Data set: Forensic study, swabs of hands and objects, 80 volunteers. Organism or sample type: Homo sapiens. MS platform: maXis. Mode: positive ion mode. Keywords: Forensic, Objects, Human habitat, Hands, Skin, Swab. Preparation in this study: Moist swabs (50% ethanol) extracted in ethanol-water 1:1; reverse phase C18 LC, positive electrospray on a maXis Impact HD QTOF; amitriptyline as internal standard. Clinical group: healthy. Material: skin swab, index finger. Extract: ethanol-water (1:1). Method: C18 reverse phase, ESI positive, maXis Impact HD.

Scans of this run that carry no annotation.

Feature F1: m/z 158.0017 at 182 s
peak	m/z	RelativeIntensity
1	95.0828	39
2	98.9864	52
3	99.0802	40
4	106.9915	100
5	107.1448	38
6	111.0753	41
7	115.0394	38
8	115.9998	44
9	116.9763	60
10	125.0047	48
11	126.9719	42
12	135.0136	40
13	141.0907	40
14	158.0022	62

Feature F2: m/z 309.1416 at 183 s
peak	m/z	RelativeIntensity
1	139.0506	17
2	140.0490	10
3	141.0916	15
4	151.0917	10
5	153.0503	12
6	196.0201	10
7	202.0693	11
8	209.1438	10
9	239.0768	11
10	259.0731	11
11	267.0668	10
12	291.1417	10
13	307.1410	10
14	309.1432	100

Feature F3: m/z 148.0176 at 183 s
peak	m/z	RelativeIntensity
1	89.0412	20
2	105.0420	4
3	106.9967	23
4	107.0457	20
5	116.9717	6
6	130.0082	100
7	130.1023	5
8	131.0095	14
9	131.0814	11
10	148.0183	49

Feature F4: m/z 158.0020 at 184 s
peak	m/z	RelativeIntensity
1	87.0436	15
2	97.0664	16
3	106.9902	100
4	110.0303	17
5	123.1131	16
6	124.0457	19
7	125.0034	18
8	133.0460	17
9	139.0787	13
10	141.0922	33
11	147.0435	20
12	155.0489	21
13	156.0431	15
14	158.0048	14

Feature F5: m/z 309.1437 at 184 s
peak	m/z	RelativeIntensity
1	93.0719	86
2	99.0466	45
3	138.8799	62
4	143.0407	47
5	169.1165	49
6	181.0503	100
7	189.1349	49
8	194.0934	61
9	211.9881	48
10	238.0760	53
11	266.1408	78
12	279.1347	48
13	286.0788	56
14	307.1537	89

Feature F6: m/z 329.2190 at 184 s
peak	m/z	RelativeIntensity
1	127.0750	32
2	153.0848	34
3	155.1083	34
4	175.1123	49
5	209.0462	26
6	238.0330	25
7	238.0974	30
8	257.1155	27
9	291.2004	26
10	294.2086	28
11	295.2222	27
12	311.1105	26
13	320.1096	26
14	329.2200	100

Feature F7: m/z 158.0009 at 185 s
peak	m/z	RelativeIntensity
1	106.9910	86
2	107.9944	30
3	111.0609	29
4	111.0755	36
5	113.1128	34
6	117.1074	30
7	121.0268	34
8	125.0036	100
9	139.0746	30
10	141.0933	38
11	145.0378	49
12	148.0216	29
13	153.0777	34
14	158.0015	68

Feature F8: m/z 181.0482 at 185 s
peak	m/z	RelativeIntensity
1	84.0816	12
2	86.0931	13
3	113.0642	15
4	114.9703	12
5	125.0753	11
6	126.9721	12
7	141.9660	11
8	150.9209	12
9	153.0503	24
10	159.0399	11
11	162.0219	12
12	165.0981	11
13	170.0257	15
14	181.0480	100

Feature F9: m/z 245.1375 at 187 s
peak	m/z	RelativeIntensity
1	101.0989	19
2	117.0708	20
3	124.1236	23
4	125.0958	46
5	135.0762	17
6	171.0934	25
7	176.0871	18
8	189.1106	19
9	211.1319	31
10	217.0807	18
11	226.2193	20
12	227.1200	29
13	237.0957	22
14	245.1352	100

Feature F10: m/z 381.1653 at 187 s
peak	m/z	RelativeIntensity
1	121.0387	35
2	167.0629	37
3	170.0904	33
4	181.0480	75
5	184.0816	38
6	207.0661	57
7	221.1325	38
8	267.1583	39
9	269.0787	37
10	299.6795	33
11	333.1321	83
12	345.1470	69
13	346.1528	62
14	363.1496	100

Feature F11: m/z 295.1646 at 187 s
peak	m/z	RelativeIntensity
1	97.0645	25
2	111.0420	28
3	155.0887	24
4	181.0492	23
5	193.1456	35
6	202.1072	23
7	203.0372	24
8	240.1388	23
9	251.1896	23
10	261.1542	23
11	277.1888	23
12	279.1383	23
13	293.0769	23
14	295.1634	100

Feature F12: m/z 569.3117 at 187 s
peak	m/z	RelativeIntensity
1	135.0901	47
2	162.0750	40
3	167.0698	39
4	181.0427	70
5	205.0301	38
6	239.0864	40
7	307.1470	56
8	308.1652	37
9	323.1479	40
10	332.0233	42
11	343.0983	41
12	453.6582	42
13	520.7155	53
14	569.3076	100
